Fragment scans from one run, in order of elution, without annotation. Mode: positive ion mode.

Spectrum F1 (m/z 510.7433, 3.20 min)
508.2104; 8 | 487.2374; 9 | 460.5100; 10 | 390.1950; 13 | 389.1823; 17 | 344.1627; 13 | 311.1578; 22 | 305.1703; 8 | 292.1324; 9 | 245.1349; 26 | 244.1288; 100 | 227.1129; 10 | 226.1135; 13 | 192.0729; 8 | 147.0764; 25 | 136.0778; 13 | 115.0894; 13 | 74.0425; 8

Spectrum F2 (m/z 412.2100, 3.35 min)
345.0412; 11 | 326.1035; 11 | 310.0131; 10 | 230.1424; 11 | 229.1406; 43 | 196.1247; 11 | 189.8589; 10 | 184.0733; 100 | 157.1142; 10 | 155.0127; 11 | 124.9975; 13 | 115.0951; 10 | 115.0567; 13 | 110.0712; 11 | 109.1030; 25 | 98.9888; 15 | 93.8705; 10 | 86.0921; 13

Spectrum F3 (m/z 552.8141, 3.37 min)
530.3163; 14 | 466.7208; 15 | 423.8458; 14 | 406.2622; 15 | 378.2310; 14 | 367.2396; 14 | 365.1322; 15 | 329.6995; 14 | 316.2094; 17 | 281.1767; 39 | 279.1325; 100 | 271.1927; 15 | 270.1800; 18 | 184.1180; 17 | 157.1116; 15 | 152.0305; 18 | 138.0556; 15 | 129.1034; 15

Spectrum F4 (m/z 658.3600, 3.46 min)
658.3632; 32 | 544.2736; 19 | 529.7498; 12 | 520.3030; 13 | 518.8439; 13 | 481.2862; 22 | 471.2662; 12 | 453.2888; 15 | 447.2190; 16 | 435.2596; 41 | 421.2486; 12 | 387.2224; 37 | 386.7270; 47 | 368.2198; 14 | 363.2614; 13 | 280.1678; 13 | 280.1325; 17 | 279.1343; 100

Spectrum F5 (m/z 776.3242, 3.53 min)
750.7379; 13 | 556.2474; 13 | 538.2245; 13 | 470.2188; 13 | 442.1948; 12 | 441.1761; 27 | 413.1858; 22 | 367.2891; 13 | 337.1599; 19 | 336.1522; 75 | 280.1373; 23 | 279.1339; 100 | 278.1145; 32 | 212.8559; 12 | 194.0977; 16 | 193.1213; 13 | 193.0933; 24 | 127.0869; 20

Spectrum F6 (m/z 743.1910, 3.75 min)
728.2130; 10 | 726.3206; 12 | 646.4221; 12 | 568.9425; 11 | 502.9660; 13 | 436.0962; 10 | 418.2332; 11 | 399.2806; 12 | 396.0739; 10 | 395.0844; 14 | 394.0803; 100 | 392.1863; 10 | 369.2729; 11 | 283.1460; 10 | 241.0744; 23 | 213.0822; 11 | 204.0039; 23 | 155.0800; 13

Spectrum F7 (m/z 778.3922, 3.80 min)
679.3335; 16 | 667.4125; 7 | 526.7747; 10 | 505.2512; 10 | 504.2450; 50 | 488.2186; 8 | 487.2088; 10 | 407.1935; 9 | 346.1347; 7 | 334.1612; 7 | 321.1309; 11 | 281.1331; 11 | 280.1366; 15 | 279.1338; 100 | 226.1180; 20 | 198.1221; 7 | 115.0714; 8 | 101.0778; 8

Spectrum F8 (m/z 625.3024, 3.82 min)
625.2963; 22 | 622.0279; 19 | 556.2431; 14 | 535.2706; 15 | 531.2994; 17 | 499.2136; 15 | 472.3460; 16 | 418.6883; 15 | 401.1794; 15 | 337.1563; 23 | 336.1567; 74 | 327.2196; 14 | 321.1353; 17 | 280.1346; 19 | 279.1331; 100 | 155.0809; 37 | 143.9874; 14 | 127.0830; 23

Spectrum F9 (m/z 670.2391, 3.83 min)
535.2733; 11 | 394.0777; 16 | 374.0669; 12 | 373.0948; 21 | 372.0939; 30 | 335.9550; 11 | 322.1302; 24 | 321.1310; 100 | 307.2329; 12 | 268.1371; 12 | 266.1616; 15 | 263.1605; 12 | 253.0910; 13 | 241.0927; 11 | 237.1030; 12 | 192.0343; 11 | 187.1132; 11 | 127.1031; 15

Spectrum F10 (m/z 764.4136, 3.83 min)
764.4133; 100 | 649.3869; 21 | 586.8909; 11 | 579.2731; 13 | 555.3120; 12 | 550.3317; 14 | 516.2892; 13 | 476.2553; 13 | 424.5211; 11 | 395.0827; 17 | 389.9806; 11 | 358.1497; 16 | 321.1324; 22 | 314.1601; 11 | 311.1934; 11 | 283.1357; 12 | 229.1480; 12 | 168.0600; 13

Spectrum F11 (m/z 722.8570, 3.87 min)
666.2745; 30 | 650.2601; 21 | 634.2740; 24 | 631.8179; 15 | 596.2612; 16 | 584.3246; 16 | 583.3041; 54 | 566.3022; 16 | 565.2923; 18 | 515.1968; 16 | 356.1856; 15 | 355.1642; 15 | 318.1487; 16 | 229.1534; 100 | 227.1514; 16 | 158.0960; 15 | 143.1419; 16 | 136.0735; 15

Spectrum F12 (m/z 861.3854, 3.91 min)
861.3894; 100 | 856.2146; 15 | 852.0733; 18 | 850.6338; 17 | 784.9761; 13 | 707.7325; 16 | 658.9147; 12 | 563.8610; 12 | 541.8241; 12 | 526.8079; 14 | 524.0784; 15 | 507.0219; 12 | 504.6881; 16 | 504.2371; 13 | 488.2426; 14 | 321.1345; 33 | 292.1121; 12 | 173.1306; 15

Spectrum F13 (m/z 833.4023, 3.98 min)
779.4283; 15 | 762.3945; 11 | 615.9883; 12 | 585.3101; 15 | 584.3239; 13 | 583.3073; 84 | 573.3030; 14 | 565.7458; 14 | 551.2812; 17 | 441.1864; 18 | 413.1750; 15 | 355.1649; 15 | 238.1110; 12 | 230.1606; 32 | 229.1531; 100 | 198.0865; 11 | 187.1050; 12 | 98.9962; 13

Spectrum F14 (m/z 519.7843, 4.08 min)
451.4765; 19 | 381.1589; 16 | 370.2090; 13 | 351.1007; 16 | 347.1672; 16 | 337.1034; 100 | 336.9540; 13 | 287.1503; 14 | 243.1372; 14 | 235.1125; 26 | 222.0806; 14 | 215.1364; 29 | 205.1257; 13 | 197.1363; 14 | 171.1093; 13 | 136.0732; 22 | 132.1001; 13 | 120.0814; 32

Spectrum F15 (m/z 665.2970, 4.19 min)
662.8190; 16 | 662.3616; 11 | 641.0654; 11 | 640.5722; 14 | 632.0427; 11 | 601.0471; 11 | 596.5281; 13 | 550.0312; 12 | 546.7679; 11 | 513.9431; 10 | 336.1588; 14 | 290.1393; 10 | 280.1338; 28 | 279.1339; 100 | 248.0031; 11 | 157.0567; 13 | 155.0799; 18 | 136.0737; 26

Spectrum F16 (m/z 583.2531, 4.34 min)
485.1371; 4 | 386.8773; 5 | 379.1936; 4 | 321.1341; 5 | 305.1317; 11 | 304.1621; 7 | 304.1239; 22 | 303.1199; 100 | 303.0552; 5 | 290.0103; 4 | 289.1004; 5 | 189.0705; 5 | 175.0355; 4 | 158.9832; 6 | 157.1313; 5 | 134.9986; 6

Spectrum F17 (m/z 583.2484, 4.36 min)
332.1180; 4 | 330.9706; 5 | 321.1301; 6 | 305.1280; 11 | 304.1231; 17 | 303.1726; 8 | 303.1205; 100 | 274.1662; 4 | 235.2575; 4 | 229.9881; 5 | 211.1450; 5 | 175.0345; 5 | 157.0814; 5 | 131.0142; 4 | 116.0779; 4 | 113.0925; 5

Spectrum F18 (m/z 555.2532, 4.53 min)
483.6808; 11 | 454.9640; 12 | 408.9348; 10 | 352.9994; 12 | 312.1445; 13 | 304.1224; 36 | 303.1836; 14 | 303.1164; 100 | 281.7794; 14 | 276.1237; 18 | 275.1228; 51 | 260.8984; 11 | 197.1308; 11 | 172.0494; 11 | 168.8779; 16 | 143.0753; 9 | 135.0011; 12 | 120.0828; 12

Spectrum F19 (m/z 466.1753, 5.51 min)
449.1526; 10 | 411.0965; 11 | 394.1413; 8 | 394.0887; 42 | 393.8374; 8 | 393.0848; 100 | 365.1283; 8 | 355.0411; 17 | 339.0272; 15 | 338.0238; 23 | 337.0230; 51 | 331.2280; 9 | 279.0106; 8 | 269.9795; 9 | 208.9672; 8 | 163.0160; 21 | 151.0174; 12 | 141.0661; 8

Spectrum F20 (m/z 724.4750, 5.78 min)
625.3091; 9 | 595.0969; 8 | 515.8243; 8 | 507.2504; 9 | 482.2393; 8 | 438.1964; 51 | 437.1943; 100 | 436.9184; 8 | 416.0649; 9 | 383.8613; 8 | 372.6919; 10 | 313.0865; 8 | 310.2685; 23 | 266.1650; 8 | 175.0348; 8 | 167.0539; 10 | 129.0514; 8 | 82.9452; 12

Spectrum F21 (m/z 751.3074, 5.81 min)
499.9474; 14 | 485.0675; 15 | 469.2748; 15 | 454.1967; 14 | 440.2360; 14 | 439.2111; 15 | 438.1954; 52 | 437.1903; 100 | 437.0801; 12 | 339.2312; 12 | 338.1087; 22 | 337.1058; 66 | 308.9006; 12 | 247.1616; 14 | 137.0808; 12 | 129.0987; 18 | 120.0827; 19 | 110.0709; 12

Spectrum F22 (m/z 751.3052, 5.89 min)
561.2299; 7 | 559.7710; 7 | 512.0789; 6 | 442.9764; 7 | 439.1881; 12 | 438.1979; 23 | 437.1916; 100 | 437.0594; 7 | 435.3073; 7 | 386.1507; 7 | 337.1059; 12 | 333.3258; 7 | 212.0473; 7 | 200.1763; 6 | 197.0582; 6 | 169.1363; 6 | 140.9055; 6 | 136.0772; 6

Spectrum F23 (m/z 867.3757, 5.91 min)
455.1697; 16 | 454.1710; 37 | 453.1673; 100 | 438.1920; 6 | 437.1885; 10

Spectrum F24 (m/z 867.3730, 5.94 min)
455.1689; 16 | 454.1728; 21 | 453.1683; 100 | 437.1935; 6

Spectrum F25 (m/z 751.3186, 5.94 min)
438.1994; 14 | 437.1933; 41 | 337.1219; 25 | 336.1204; 100

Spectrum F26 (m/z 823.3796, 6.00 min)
439.1989; 10 | 438.1954; 31 | 437.1930; 100 | 410.1763; 5 | 409.1738; 12

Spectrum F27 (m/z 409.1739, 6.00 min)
409.1721; 100 | 375.1479; 7 | 328.9560; 7 | 322.9160; 10 | 265.1344; 24 | 258.9881; 11 | 245.9879; 9 | 229.0426; 10 | 225.1393; 7 | 197.0107; 10 | 149.1251; 12 | 141.1085; 7 | 106.0663; 11

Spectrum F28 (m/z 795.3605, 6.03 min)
437.1887; 11 | 410.1792; 23 | 409.1739; 100 | 388.1944; 9 | 387.1975; 7 | 336.0097; 4 | 270.7311; 4 | 250.8097; 4

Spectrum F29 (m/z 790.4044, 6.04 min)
605.5586; 11 | 591.0543; 10 | 556.5728; 11 | 438.1984; 11 | 437.1939; 63 | 409.1742; 82 | 389.1959; 16 | 388.1955; 26 | 387.2614; 10 | 387.1924; 100 | 355.6823; 11 | 341.2480; 12 | 332.1422; 11 | 331.1278; 35 | 233.0827; 9 | 200.1145; 9 | 176.0672; 20 | 111.0870; 11

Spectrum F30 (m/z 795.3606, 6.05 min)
654.3402; 14 | 548.9220; 13 | 525.2347; 14 | 498.7880; 12 | 468.0569; 14 | 438.1938; 13 | 437.2656; 15 | 437.1925; 58 | 410.1784; 15 | 409.1719; 100 | 321.1573; 15 | 241.0832; 14 | 238.1202; 13 | 147.0689; 14 | 136.0819; 13 | 133.0587; 12 | 129.0987; 12 | 120.0797; 12

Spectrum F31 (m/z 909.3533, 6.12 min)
499.1617; 13 | 497.1474; 5 | 496.2597; 7 | 496.1539; 7 | 495.1529; 24 | 491.1353; 6 | 489.1526; 5 | 439.1998; 7 | 438.1983; 41 | 437.2582; 4 | 437.1935; 100 | 312.2596; 11 | 311.2575; 35 | 260.0530; 5

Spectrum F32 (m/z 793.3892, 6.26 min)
650.1118; 7 | 632.8679; 7 | 606.5604; 7 | 579.6946; 7 | 455.2102; 11 | 453.1699; 9 | 438.1947; 57 | 437.1913; 100 | 383.9783; 10 | 383.2735; 7 | 379.1942; 11 | 378.0531; 8 | 372.1919; 7 | 340.9032; 10 | 311.2602; 12 | 235.1207; 11 | 135.0023; 8 | 111.0703; 7

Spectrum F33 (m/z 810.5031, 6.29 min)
517.1830; 11 | 439.1957; 11 | 437.1940; 24 | 395.2824; 11 | 361.2336; 11 | 359.2114; 13 | 325.7478; 11 | 317.3236; 28 | 316.3203; 100 | 315.0168; 13 | 308.2546; 11 | 290.1596; 12 | 274.8812; 11 | 262.8574; 13 | 247.1054; 12 | 144.8905; 14 | 120.0915; 11 | 49.9338; 14

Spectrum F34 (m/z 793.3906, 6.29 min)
600.3940; 6 | 598.6418; 7 | 508.2759; 7 | 438.2577; 8 | 438.1967; 24 | 437.2481; 7 | 437.1921; 100 | 382.2037; 6 | 379.1914; 14 | 323.1161; 8 | 241.2038; 6 | 212.0966; 7 | 205.1228; 7 | 184.0680; 6 | 183.1749; 8 | 135.0842; 7 | 132.9876; 6 | 64.9991; 7

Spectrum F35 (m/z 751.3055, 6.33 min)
717.3259; 5 | 439.1971; 12 | 438.1954; 18 | 437.1911; 100 | 338.1995; 5 | 338.0996; 22 | 337.1727; 5 | 337.1028; 50 | 336.7716; 6 | 336.1205; 6 | 335.2172; 8 | 327.6844; 5 | 321.3782; 6 | 271.0680; 5 | 228.1422; 5 | 176.9202; 6 | 158.9181; 6 | 119.0871; 6

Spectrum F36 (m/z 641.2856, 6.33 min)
437.1907; 11 | 434.6750; 16 | 434.4450; 9 | 434.1716; 16 | 376.1458; 11 | 367.6511; 11 | 367.1501; 30 | 302.1114; 9 | 301.1075; 29 | 300.1091; 100 | 242.0824; 18 | 235.0717; 11 | 234.0906; 10 | 233.0747; 28 | 227.0943; 9 | 175.0431; 9 | 166.0362; 21 | 119.0841; 11

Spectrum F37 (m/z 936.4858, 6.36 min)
523.2856; 15 | 522.2811; 29 | 519.1875; 13 | 519.1299; 7 | 518.1720; 23 | 517.3148; 6 | 517.1702; 30 | 485.4834; 7 | 461.0046; 8 | 438.1937; 10 | 437.1921; 15 | 350.2761; 10 | 339.2769; 9 | 338.2772; 49 | 337.2753; 100 | 288.0740; 9 | 260.0673; 7 | 86.0994; 7

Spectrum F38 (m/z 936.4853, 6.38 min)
524.2917; 10 | 522.2796; 24 | 521.1337; 10 | 519.1743; 9 | 518.2084; 19 | 518.1708; 18 | 517.1718; 20 | 510.3815; 9 | 453.1704; 11 | 437.1989; 21 | 348.7169; 9 | 338.2736; 25 | 337.3517; 10 | 337.2722; 100 | 307.1385; 10 | 274.8843; 9 | 243.1402; 11 | 208.9784; 9

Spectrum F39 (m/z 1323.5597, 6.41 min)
909.3470; 21 | 907.3424; 7 | 906.3300; 13 | 905.3382; 8 | 904.3341; 6 | 867.3591; 9 | 499.1625; 10 | 498.1483; 10 | 497.1522; 49 | 496.1558; 40 | 495.2320; 7 | 495.1505; 100 | 491.1376; 9 | 489.1394; 8 | 439.1868; 10 | 438.1899; 27 | 437.1938; 43 | 274.0939; 7

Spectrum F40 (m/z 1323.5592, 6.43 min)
1316.8287; 8 | 910.3822; 8 | 909.3553; 6 | 905.3366; 7 | 499.1609; 13 | 498.1466; 8 | 497.1517; 43 | 496.2212; 8 | 496.1562; 53 | 495.8584; 7 | 495.1511; 100 | 494.7344; 7 | 491.1445; 8 | 490.1335; 7 | 489.1331; 9 | 438.1944; 9 | 437.1935; 33 | 318.6758; 7

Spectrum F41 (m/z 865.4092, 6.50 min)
797.0577; 7 | 587.0449; 6 | 454.2368; 6 | 454.1628; 13 | 453.1666; 41 | 452.2115; 37 | 451.2097; 100 | 451.1472; 5 | 450.4466; 7 | 438.1933; 10 | 437.1885; 25 | 437.1259; 5 | 431.2371; 5 | 430.2248; 8 | 394.2002; 6 | 357.1459; 6 | 288.0369; 5 | 261.1552; 5

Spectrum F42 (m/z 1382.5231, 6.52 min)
1320.7043; 8 | 935.4224; 6 | 933.4110; 7 | 922.0461; 7 | 852.3932; 8 | 851.3849; 8 | 555.1047; 17 | 554.1133; 6 | 553.1058; 29 | 552.1379; 10 | 551.0972; 7 | 550.8566; 6 | 549.0908; 16 | 439.1945; 10 | 438.1992; 27 | 437.1922; 100 | 436.9721; 6 | 357.1309; 7

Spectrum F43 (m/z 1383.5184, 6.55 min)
967.3153; 7 | 963.3594; 9 | 851.3932; 17 | 617.0898; 7 | 557.1076; 11 | 555.2001; 7 | 555.1091; 21 | 554.2169; 7 | 553.1106; 17 | 551.1302; 7 | 551.0932; 10 | 550.1130; 7 | 549.1055; 7 | 539.6705; 7 | 439.1968; 15 | 438.1923; 20 | 437.1924; 100 | 436.9228; 7

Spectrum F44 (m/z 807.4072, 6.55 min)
752.5258; 10 | 745.1114; 14 | 438.2909; 12 | 438.1933; 29 | 437.1934; 82 | 395.2696; 9 | 394.2094; 23 | 393.2035; 53 | 392.1871; 28 | 391.1889; 100 | 391.1164; 10 | 390.9159; 13 | 390.2166; 10 | 363.2620; 12 | 338.1415; 10 | 322.1310; 9 | 303.1250; 10 | 293.2019; 9

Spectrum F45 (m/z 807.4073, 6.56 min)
607.3464; 7 | 496.1729; 6 | 491.1290; 8 | 438.1978; 11 | 437.1931; 100 | 394.4061; 6 | 394.2077; 9 | 393.2043; 23 | 392.1926; 16 | 391.2765; 6 | 391.1911; 17 | 389.2435; 6 | 387.7742; 6 | 303.6931; 8 | 281.1028; 6 | 228.1954; 6 | 93.0692; 7 | 93.0442; 6

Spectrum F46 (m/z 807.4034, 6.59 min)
612.8249; 7 | 440.2110; 7 | 439.1955; 16 | 438.1993; 28 | 437.1934; 100 | 417.4688; 6 | 394.3106; 6 | 394.2088; 19 | 393.2025; 26 | 391.1833; 19 | 359.0945; 6 | 334.9064; 7 | 241.1155; 6 | 216.0141; 6 | 188.0606; 6 | 178.1332; 8 | 146.9797; 6 | 119.0850; 7

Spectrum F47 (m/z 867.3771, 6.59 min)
539.2219; 12 | 456.1630; 12 | 455.1776; 16 | 454.1760; 29 | 453.2208; 14 | 453.1693; 100 | 452.2188; 17 | 451.2074; 82 | 439.2172; 16 | 438.1965; 27 | 437.1906; 43 | 415.2419; 13 | 386.2522; 14 | 338.1922; 14 | 224.1026; 16 | 203.0808; 13 | 120.0806; 16 | 104.1100; 13

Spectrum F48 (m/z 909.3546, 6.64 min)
867.3661; 6 | 853.8948; 5 | 746.6685; 5 | 499.1609; 5 | 498.1616; 5 | 497.1484; 5 | 495.1496; 12 | 494.2720; 5 | 493.2803; 5 | 491.1320; 6 | 459.1690; 7 | 453.1583; 6 | 438.1990; 35 | 437.1935; 100 | 415.2068; 11 | 395.8002; 6 | 199.1202; 6 | 155.0675; 5

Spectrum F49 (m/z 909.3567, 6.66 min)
869.3745; 6 | 648.9858; 6 | 527.2954; 5 | 495.1558; 24 | 490.1325; 6 | 471.1667; 8 | 439.1987; 9 | 438.1983; 30 | 437.2721; 6 | 437.1909; 100 | 415.2107; 5 | 371.1693; 5 | 365.1048; 6 | 323.7128; 6 | 312.0667; 5 | 285.1492; 5 | 260.9622; 8 | 86.1011; 7

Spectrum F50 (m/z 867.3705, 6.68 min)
703.0438; 9 | 565.0414; 10 | 456.1644; 10 | 455.1678; 14 | 454.1677; 25 | 453.1659; 100 | 451.2099; 25 | 438.1982; 22 | 437.1966; 55 | 393.1706; 9 | 392.7174; 12 | 268.3095; 10 | 233.0917; 11 | 208.0083; 9 | 184.0908; 10 | 181.1144; 9 | 173.1436; 12 | 169.1052; 10

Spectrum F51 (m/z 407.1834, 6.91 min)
407.1815; 100 | 405.1610; 8 | 404.2172; 9 | 341.2372; 13 | 303.9734; 6 | 280.0270; 10 | 276.9981; 14 | 244.9572; 8 | 236.9653; 7 | 227.2023; 12 | 215.1124; 13 | 198.9969; 12 | 192.1170; 13 | 179.1404; 7 | 177.0314; 12 | 175.0191; 12 | 134.0681; 34 | 133.0657; 11

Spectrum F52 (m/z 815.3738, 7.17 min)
421.1854; 4 | 420.1865; 28 | 419.1833; 100 | 398.2070; 7 | 397.1948; 10 | 339.2886; 5 | 184.0725; 9 | 120.0878; 5 | 119.0854; 10

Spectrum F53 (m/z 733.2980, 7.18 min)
619.3275; 11 | 520.2937; 10 | 472.8208; 12 | 463.9326; 11 | 422.9247; 11 | 421.1903; 18 | 420.1832; 40 | 419.1810; 100 | 338.1005; 13 | 337.2056; 11 | 337.1057; 22 | 332.3354; 11 | 275.2040; 10 | 262.9474; 11 | 220.9029; 10 | 187.9214; 13 | 140.0736; 14 | 128.9496; 12

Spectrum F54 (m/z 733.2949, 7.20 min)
697.0685; 12 | 580.0718; 9 | 497.1330; 9 | 448.2592; 9 | 430.1711; 16 | 421.1811; 10 | 420.1840; 24 | 419.2453; 10 | 419.1835; 100 | 405.0523; 13 | 389.1602; 9 | 340.1873; 9 | 336.1916; 9 | 280.8322; 11 | 275.1513; 9 | 249.9444; 11 | 135.0148; 10 | 134.9987; 12

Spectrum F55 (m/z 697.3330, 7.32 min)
694.5463; 4 | 639.3495; 5 | 506.1713; 4 | 437.2503; 4 | 421.2952; 5 | 421.1922; 11 | 420.1846; 24 | 419.1823; 100 | 302.1423; 5 | 301.1419; 6

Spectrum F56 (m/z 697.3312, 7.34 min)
694.4821; 16 | 693.4796; 7 | 422.1938; 5 | 421.2223; 4 | 421.1852; 10 | 420.1845; 30 | 419.3110; 4 | 419.1812; 100 | 211.0355; 5 | 184.9658; 4 | 134.0236; 5 | 104.0067; 5

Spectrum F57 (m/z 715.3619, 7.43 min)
649.4381; 9 | 601.1354; 6 | 559.3203; 6 | 453.3643; 7 | 420.1825; 8 | 419.1841; 24 | 368.9865; 6 | 346.0020; 6 | 321.1744; 6 | 320.1708; 21 | 319.1665; 100 | 316.7130; 6 | 309.1806; 6 | 280.9326; 5 | 234.0156; 6 | 188.1017; 6 | 136.0287; 6 | 85.0751; 6

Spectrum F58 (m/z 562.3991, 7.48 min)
562.3977; 100 | 427.9355; 13 | 420.1833; 13 | 419.1757; 22 | 385.0382; 12 | 353.1973; 11 | 344.0040; 17 | 339.0446; 12 | 337.1079; 11 | 301.1378; 13 | 300.9068; 11 | 227.0973; 11 | 168.0702; 11 | 167.0435; 26 | 164.9320; 11 | 162.0432; 15 | 151.0075; 11 | 119.0828; 14

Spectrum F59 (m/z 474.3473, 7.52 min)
474.3480; 100 | 462.3335; 5 | 355.3377; 6 | 330.7217; 5 | 323.2236; 7 | 316.9641; 6 | 301.9666; 5 | 285.1833; 5 | 273.0356; 6 | 260.8921; 6 | 228.9837; 8 | 222.8903; 5 | 200.9648; 6 | 168.9400; 6 | 135.0104; 9 | 125.0319; 5 | 124.0868; 7 | 85.1045; 6

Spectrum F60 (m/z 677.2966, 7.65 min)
677.2971; 100 | 657.3204; 13 | 621.2299; 18 | 602.2555; 8 | 601.2899; 8 | 600.2538; 10 | 545.1843; 8 | 471.1212; 9 | 409.2237; 8 | 409.1766; 8 | 405.1562; 9 | 360.9915; 10 | 353.0960; 8 | 337.1049; 10 | 214.0172; 9 | 184.0706; 22 | 176.0617; 8 | 171.1144; 10

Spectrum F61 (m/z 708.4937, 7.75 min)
708.4927; 100 | 635.0248; 9 | 612.0085; 10 | 463.1158; 11 | 436.1167; 10 | 419.1644; 10 | 405.1448; 9 | 362.2470; 10 | 312.9282; 9 | 306.9578; 12 | 295.1826; 10 | 247.0149; 10 | 212.0909; 12 | 175.0295; 11 | 147.0207; 11 | 136.0100; 10 | 135.0011; 10 | 134.9041; 11

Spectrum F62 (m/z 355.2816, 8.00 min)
355.2806; 100 | 346.9080; 7 | 293.3411; 5 | 280.0767; 6 | 252.1431; 10 | 235.1784; 8 | 230.1421; 10 | 179.0950; 9 | 152.0695; 5 | 145.1059; 8 | 131.0872; 10 | 109.1036; 11

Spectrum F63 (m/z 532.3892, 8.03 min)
532.3929; 100 | 355.2849; 38 | 339.3008; 28 | 336.1153; 22 | 329.2048; 23 | 315.0168; 23 | 302.9481; 24 | 284.8944; 34 | 254.8237; 44 | 240.1645; 26 | 219.0280; 24 | 213.0907; 31 | 180.9914; 23 | 176.0803; 22 | 176.0619; 22 | 134.0120; 31 | 119.0893; 27 | 106.9608; 28

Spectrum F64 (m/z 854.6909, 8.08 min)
613.7952; 12 | 438.1825; 13 | 408.8104; 13 | 406.9195; 18 | 406.0177; 12 | 356.0500; 13 | 354.1658; 14 | 337.1039; 11 | 321.8883; 11 | 315.0043; 16 | 301.0242; 12 | 268.0786; 11 | 234.0216; 14 | 185.0756; 19 | 184.0735; 100 | 175.0375; 15 | 135.0012; 13 | 125.0008; 12

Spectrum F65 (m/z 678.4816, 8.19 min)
678.4820; 100 | 601.0278; 18 | 585.2452; 18 | 554.4084; 17 | 541.4356; 20 | 528.4198; 17 | 460.2797; 16 | 408.2960; 18 | 367.1938; 18 | 337.0981; 19 | 295.0939; 19 | 232.0551; 20 | 185.0767; 20 | 184.0789; 33 | 180.1261; 23 | 177.1045; 22 | 133.0863; 18 | 132.0746; 16

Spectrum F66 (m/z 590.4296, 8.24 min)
590.4313; 100 | 588.2502; 7 | 557.0142; 8 | 462.8936; 8 | 431.2692; 7 | 431.1206; 7 | 430.1058; 10 | 395.2867; 7 | 391.1909; 7 | 313.2731; 8 | 290.9561; 7 | 225.1545; 9 | 213.0097; 7 | 184.8983; 9 | 173.9976; 8 | 139.0735; 9 | 135.0035; 21 | 89.0573; 9

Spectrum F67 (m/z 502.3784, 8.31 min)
502.3795; 100 | 499.8902; 12 | 467.7134; 12 | 408.2440; 14 | 341.2520; 11 | 340.2832; 12 | 311.2568; 12 | 281.2526; 14 | 262.9415; 12 | 257.0884; 15 | 250.9169; 10 | 232.9039; 12 | 196.8659; 11 | 169.1028; 16 | 158.9609; 11 | 147.1221; 16 | 137.9878; 12 | 95.0859; 13

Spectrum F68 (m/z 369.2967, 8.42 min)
369.2965; 100 | 367.2165; 5 | 307.7767; 5 | 269.0787; 6 | 235.7337; 11 | 227.2232; 7 | 191.0741; 5 | 176.0699; 12 | 150.0978; 8

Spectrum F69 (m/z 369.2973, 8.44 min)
369.2963; 100 | 341.1750; 7 | 324.3219; 13 | 290.1193; 11 | 288.1925; 10 | 286.0939; 8 | 285.1096; 9 | 254.1360; 11 | 243.1004; 7 | 240.1094; 8 | 230.1364; 9 | 197.1003; 8 | 155.0108; 8 | 150.0663; 7 | 133.0956; 8 | 133.0612; 11 | 109.1035; 12 | 104.0068; 7

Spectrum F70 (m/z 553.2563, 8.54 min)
553.2551; 100 | 420.1779; 7 | 419.1828; 12 | 414.2101; 4 | 398.1930; 4 | 391.1949; 4 | 376.0113; 4 | 177.1108; 5 | 162.0459; 5 | 151.0663; 5 | 147.0039; 4 | 135.0023; 4 | 134.0260; 5 | 120.0894; 12 | 92.0574; 4 | 89.0629; 4 | 87.0873; 4 | 87.0446; 4

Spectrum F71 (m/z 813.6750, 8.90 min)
782.2374; 12 | 718.7478; 12 | 619.6393; 13 | 473.3441; 13 | 366.1465; 11 | 363.9133; 12 | 340.2973; 12 | 339.2871; 18 | 227.2679; 14 | 207.9967; 33 | 184.0727; 100 | 161.1208; 13 | 151.1498; 11 | 151.0172; 16 | 150.9781; 12 | 130.1193; 11 | 94.9907; 16 | 86.1049; 11

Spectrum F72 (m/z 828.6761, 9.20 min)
828.6784; 12 | 826.6694; 33 | 795.8520; 8 | 791.5900; 9 | 691.7524; 8 | 566.4320; 9 | 532.8479; 9 | 465.7334; 8 | 402.8315; 8 | 324.8768; 8 | 323.9566; 11 | 312.8931; 9 | 296.9921; 8 | 264.2743; 9 | 222.0096; 8 | 184.0747; 100 | 140.0668; 11 | 86.0952; 10

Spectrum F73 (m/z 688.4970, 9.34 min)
685.4352; 11 | 461.2739; 13 | 424.8202; 11 | 411.8828; 13 | 346.0276; 14 | 307.9302; 14 | 273.9922; 17 | 244.8483; 15 | 242.0258; 13 | 219.0576; 11 | 203.0583; 13 | 188.1234; 12 | 178.0968; 13 | 177.0915; 100 | 161.1311; 11 | 134.0673; 14 | 133.0741; 16 | 105.0717; 14

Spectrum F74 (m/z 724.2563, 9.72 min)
724.2594; 18 | 703.2514; 26 | 686.2290; 16 | 685.2360; 81 | 684.2332; 77 | 683.3710; 14 | 683.2294; 100 | 565.2973; 16 | 549.2439; 17 | 466.8070; 14 | 458.7671; 14 | 402.0102; 18 | 355.1055; 13 | 252.0991; 14 | 240.0785; 15 | 191.0165; 15 | 162.0485; 13 | 102.0678; 14

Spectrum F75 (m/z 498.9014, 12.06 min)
497.3196; 10 | 443.2987; 11 | 324.1675; 13 | 302.9793; 10 | 287.0964; 15 | 272.9434; 12 | 267.0672; 11 | 264.9321; 10 | 238.1233; 11 | 226.9529; 100 | 216.9214; 12 | 201.1083; 10 | 198.8573; 10 | 178.9008; 15 | 160.9721; 11 | 158.9654; 27 | 122.9842; 10 | 82.9415; 12

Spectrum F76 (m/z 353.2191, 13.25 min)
334.1327; 10 | 277.1573; 15 | 275.1323; 12 | 231.1376; 11 | 230.1381; 84 | 229.1485; 17 | 213.1231; 15 | 207.0152; 12 | 192.0787; 11 | 190.1012; 14 | 189.1120; 12 | 189.0710; 11 | 175.0666; 11 | 172.0889; 19 | 167.0876; 19 | 148.0875; 100 | 124.0885; 13 | 119.0852; 12

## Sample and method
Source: Homo sapiens
Instrument: maXis
Preparation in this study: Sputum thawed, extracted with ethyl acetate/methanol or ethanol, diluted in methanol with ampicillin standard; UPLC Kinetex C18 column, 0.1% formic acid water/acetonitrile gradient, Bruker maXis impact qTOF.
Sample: material: mouth rinse; method: C18 reversed-phase, positive ESI, maXis qTOF
Title: Cross Sectional CF Sputum Samples
